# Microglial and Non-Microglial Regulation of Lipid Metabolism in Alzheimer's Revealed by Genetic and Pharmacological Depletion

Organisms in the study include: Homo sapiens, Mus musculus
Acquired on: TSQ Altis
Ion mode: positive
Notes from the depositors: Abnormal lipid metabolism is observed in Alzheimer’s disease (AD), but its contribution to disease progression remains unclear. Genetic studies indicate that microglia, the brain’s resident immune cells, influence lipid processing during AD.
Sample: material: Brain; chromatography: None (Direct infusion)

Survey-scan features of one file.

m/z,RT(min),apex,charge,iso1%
865.4,0.72,3.0e5,-,-
885.6,0.72,2.9e5,-,-
995.6,0.72,2.9e5,1,100
964.5,0.73,3.4e5,-,-
623.8,0.73,3.4e5,-,-
544.0,0.73,3.4e5,-,-
918.2,0.73,3.3e5,-,-
963.5,0.73,3.1e5,-,-
949.0,0.73,3.1e5,-,-
993.8,0.73,2.8e5,-,-
656.9,0.74,3.5e5,-,-
619.3,0.74,3.3e5,-,-
630.2,0.74,3.4e5,-,-
916.8,0.74,3.0e5,-,-
542.7,0.74,2.6e5,-,-
557.8,0.74,2.5e5,-,-
527.5,0.74,2.2e5,-,-
664.3,0.75,3.4e5,-,-
605.8,0.75,3.1e5,-,-
983.4,0.75,3.1e5,-,-
977.8,0.75,3.1e5,-,-
987.0,0.75,3.0e5,-,-
659.8,0.75,2.9e5,-,-
985.1,0.75,2.9e5,-,-
985.7,0.75,2.9e5,-,-
967.4,0.75,2.8e5,-,-
981.7,0.76,3.4e5,-,-
923.5,0.76,3.4e5,-,-
867.1,0.76,3.3e5,-,-
871.1,0.76,3.3e5,-,-
964.6,0.76,3.2e5,-,-
584.5,0.76,3.2e5,-,-
644.3,0.76,3.0e5,-,-
887.1,0.76,2.6e5,-,-
667.9,0.77,3.4e5,-,-
637.8,0.77,3.4e5,-,-
578.3,0.77,3.3e5,-,-
625.9,0.77,3.3e5,-,-
999.3,0.77,3.0e5,-,-
852.9,0.78,3.4e5,-,-
